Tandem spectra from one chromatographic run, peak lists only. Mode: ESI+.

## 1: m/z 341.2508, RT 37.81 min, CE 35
{"mz": [121.1534,135.0943,146.9866,305.2402,323.1936,324.2283], "int": [0.03,0.03,0.02,0.04,1.00,0.11]}

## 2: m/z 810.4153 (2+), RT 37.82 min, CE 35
{"mz": [308.2210,456.1950,538.3835,665.8247,666.5497,680.1191,680.9059,681.5425,722.3968,723.0599,728.1403,736.3770,737.0132,738.1205,780.2146,788.1979,789.0127,793.6431,794.5613,801.7943,802.4582,994.4020,995.4658,1065.4674,1066.4167,1164.4781,1165.4774,1166.5317,1221.5278,1222.5378,1223.5448,1359.5253], "int": [0.04,0.03,0.02,0.08,0.14,0.66,0.13,0.02,0.07,0.15,0.05,0.55,1.00,0.02,0.02,0.20,0.07,0.07,0.02,0.35,0.43,0.04,0.05,0.09,0.09,0.21,0.19,0.07,0.08,0.08,0.03,0.02]}

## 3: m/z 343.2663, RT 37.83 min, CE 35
{"mz": [307.3287,325.2554,326.3004], "int": [0.05,1.00,0.06]}

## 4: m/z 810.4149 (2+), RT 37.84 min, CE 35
{"mz": [308.2138,439.1663,456.2473,666.1266,667.0025,679.7521,680.6437,722.6904,723.6453,728.1368,736.5837,737.5182,788.0778,789.0413,793.3911,794.1099,801.8746,994.5322,1065.4271,1066.4390,1164.4584,1165.5315,1166.5059,1221.5521,1222.6139], "int": [0.02,0.02,0.03,0.11,0.03,0.27,0.32,0.14,0.03,0.04,1.00,0.19,0.14,0.03,0.04,0.04,0.15,0.03,0.08,0.05,0.17,0.13,0.04,0.07,0.05]}

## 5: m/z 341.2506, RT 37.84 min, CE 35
{"mz": [121.1641,135.0401,147.0546,149.0763,247.2861,305.2490,323.2158,324.2347], "int": [0.03,0.04,0.02,0.02,0.04,0.03,1.00,0.13]}

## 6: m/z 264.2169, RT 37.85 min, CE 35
{"mz": [246.9491], "int": [1.00]}

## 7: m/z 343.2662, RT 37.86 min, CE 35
{"mz": [307.2618,325.3011,326.2963], "int": [0.04,1.00,0.09]}

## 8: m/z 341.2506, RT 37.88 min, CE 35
{"mz": [109.0566,121.0892,135.1585,149.1410,161.0858,247.2816,305.3197,323.1888,324.2614], "int": [0.02,0.03,0.03,0.02,0.02,0.03,0.03,1.00,0.12]}

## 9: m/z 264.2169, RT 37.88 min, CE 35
{"mz": [246.4594,247.1646], "int": [0.17,1.00]}

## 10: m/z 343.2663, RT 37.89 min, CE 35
{"mz": [307.2508,324.2536,325.2264,326.2275], "int": [0.04,0.18,1.00,0.10]}

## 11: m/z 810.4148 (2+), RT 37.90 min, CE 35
{"mz": [308.1127,439.1528,456.3147,538.1586,555.2436,609.3434,666.0759,667.0374,671.5871,679.8212,680.5265,681.4788,722.3779,723.0297,727.8047,728.5850,736.3516,737.0403,737.9258,788.1170,789.1732,793.1974,794.1872,801.9040,994.3450,995.4895,1065.4302,1066.4585,1067.3473,1164.4857,1165.5029,1166.5350,1221.4563,1222.4741,1223.4976,1358.5690], "int": [0.04,0.03,0.04,0.03,0.03,0.02,0.23,0.05,0.03,0.48,0.54,0.04,0.10,0.16,0.06,0.04,1.00,0.92,0.07,0.26,0.06,0.11,0.04,0.27,0.08,0.03,0.13,0.06,0.03,0.34,0.19,0.07,0.12,0.10,0.03,0.02]}

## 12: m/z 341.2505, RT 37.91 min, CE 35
{"mz": [109.0180,121.1307,147.0179,161.0695,247.1924,305.2174,323.2013,324.2616], "int": [0.02,0.02,0.02,0.02,0.05,0.03,1.00,0.12]}

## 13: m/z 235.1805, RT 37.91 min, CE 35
{"mz": [86.1172,87.1232,151.0497,166.0618,221.1636], "int": [0.87,0.40,0.12,1.00,0.03]}

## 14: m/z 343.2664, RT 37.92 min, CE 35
{"mz": [307.3174,325.2317,326.2028], "int": [0.04,1.00,0.11]}

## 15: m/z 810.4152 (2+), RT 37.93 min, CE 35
{"mz": [308.1833,456.2045,538.2992,555.3177,666.0996,667.0228,680.0549,681.2064,722.6429,723.8090,727.9382,736.5524,737.5148,787.7922,788.6529,793.0701,794.0076,801.7523,802.5284,994.4037,1065.4058,1066.4611,1164.4387,1165.4548,1166.5844,1221.4485,1222.6379,1223.5732], "int": [0.02,0.02,0.02,0.02,0.13,0.03,0.54,0.08,0.14,0.03,0.04,1.00,0.19,0.12,0.11,0.06,0.04,0.14,0.03,0.04,0.08,0.05,0.20,0.11,0.04,0.08,0.04,0.02]}

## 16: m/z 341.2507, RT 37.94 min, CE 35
{"mz": [109.1216,121.1060,147.1216,149.0365,305.2773,323.2216,324.2631], "int": [0.02,0.03,0.02,0.02,0.03,1.00,0.13]}

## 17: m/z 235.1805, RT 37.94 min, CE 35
{"mz": [86.0381,87.0639,151.0381,166.1076,221.1735], "int": [0.90,0.44,0.14,1.00,0.03]}

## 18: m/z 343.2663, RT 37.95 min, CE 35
{"mz": [307.2146,324.2339,325.2512,326.2902], "int": [0.04,0.16,1.00,0.06]}

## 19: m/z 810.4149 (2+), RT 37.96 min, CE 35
{"mz": [308.2200,421.1431,456.1905,555.2967,626.3694,666.0644,667.0187,671.3183,680.0226,681.0510,722.5856,723.6515,727.7297,728.4593,736.3603,737.0621,737.9656,780.6227,787.5760,788.2521,793.2084,794.0673,801.3818,802.0158,994.3213,995.4795,1065.4072,1066.4575,1164.4358,1165.5073,1166.4535,1221.4479,1222.6008], "int": [0.03,0.02,0.03,0.02,0.03,0.20,0.04,0.03,0.67,0.13,0.19,0.04,0.05,0.02,1.00,0.80,0.08,0.02,0.02,0.23,0.09,0.06,0.05,0.17,0.06,0.03,0.11,0.06,0.28,0.18,0.06,0.09,0.07]}

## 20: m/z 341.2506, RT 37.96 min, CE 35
{"mz": [121.1279,135.1616,147.0613,245.1570,247.2268,305.2197,322.7180,323.3188,324.2526], "int": [0.03,0.04,0.02,0.02,0.04,0.05,0.20,1.00,0.13]}

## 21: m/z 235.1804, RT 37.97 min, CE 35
{"mz": [86.0704,87.0952,151.0462,166.0811,221.2438], "int": [0.99,0.42,0.13,1.00,0.03]}

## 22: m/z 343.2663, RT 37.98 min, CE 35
{"mz": [307.1360,325.2513,326.3674], "int": [0.05,1.00,0.09]}

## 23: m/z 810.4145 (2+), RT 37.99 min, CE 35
{"mz": [456.2639,666.1268,667.1202,679.8506,680.5900,681.5031,722.3206,723.0219,727.6209,736.5508,737.5243,787.9799,788.6945,793.1263,793.8442,801.7284,994.4265,1065.4312,1066.4827,1164.4614,1165.4934,1166.5115,1221.5177,1222.4883,1223.6056], "int": [0.02,0.16,0.03,0.32,0.28,0.02,0.08,0.10,0.04,1.00,0.20,0.11,0.07,0.04,0.02,0.13,0.04,0.08,0.05,0.21,0.10,0.04,0.08,0.05,0.02]}

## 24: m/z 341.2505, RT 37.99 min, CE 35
{"mz": [109.0802,135.1682,149.1943,247.2939,305.1950,323.1888,324.2566], "int": [0.02,0.04,0.02,0.04,0.03,1.00,0.13]}

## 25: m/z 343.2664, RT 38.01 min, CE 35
{"mz": [307.2330,325.2053,326.2682], "int": [0.05,1.00,0.05]}

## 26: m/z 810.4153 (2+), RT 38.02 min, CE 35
{"mz": [308.1684,421.2266,456.1672,538.2599,555.2567,666.0566,667.0150,671.4816,679.7925,680.5295,681.5274,722.6276,723.6818,727.2404,728.0858,736.3799,737.0546,738.0433,780.1533,788.1646,789.2018,792.9245,793.5362,801.3569,802.0242,994.4020,995.3972,1065.3999,1066.5193,1136.5310,1164.4358,1165.4653,1166.4114,1221.4880,1222.5258,1223.4821], "int": [0.03,0.03,0.04,0.03,0.03,0.19,0.03,0.03,0.45,0.43,0.04,0.17,0.04,0.02,0.04,1.00,0.89,0.07,0.02,0.27,0.03,0.03,0.09,0.05,0.22,0.07,0.05,0.12,0.07,0.03,0.27,0.21,0.06,0.13,0.09,0.03]}

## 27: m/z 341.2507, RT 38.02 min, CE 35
{"mz": [109.1456,121.0499,135.1266,247.1896,305.3424,323.2384,324.2657], "int": [0.02,0.03,0.04,0.04,0.03,1.00,0.11]}

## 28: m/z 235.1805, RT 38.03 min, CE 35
{"mz": [86.0965,87.0799,151.0458,166.0944,221.1220], "int": [1.00,0.40,0.13,0.98,0.03]}

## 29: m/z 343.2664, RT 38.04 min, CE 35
{"mz": [307.3659,325.2606,326.3025], "int": [0.03,1.00,0.08]}

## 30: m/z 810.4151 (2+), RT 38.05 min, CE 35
{"mz": [308.2913,439.0369,456.1624,665.8156,666.5384,679.7773,680.3961,681.0107,722.6583,723.5077,727.8391,736.5715,737.5179,780.1874,787.8320,788.5691,793.2042,794.0028,794.8104,801.7742,994.3828,995.3018,1065.4005,1066.5054,1164.4392,1165.5220,1166.5386,1221.4934,1222.5974,1223.5564], "int": [0.03,0.02,0.02,0.08,0.08,0.31,0.20,0.11,0.12,0.04,0.05,1.00,0.19,0.02,0.10,0.08,0.08,0.03,0.02,0.14,0.04,0.02,0.08,0.04,0.18,0.12,0.04,0.06,0.05,0.02]}

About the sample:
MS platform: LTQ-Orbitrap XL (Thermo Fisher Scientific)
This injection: a blank or control run
Data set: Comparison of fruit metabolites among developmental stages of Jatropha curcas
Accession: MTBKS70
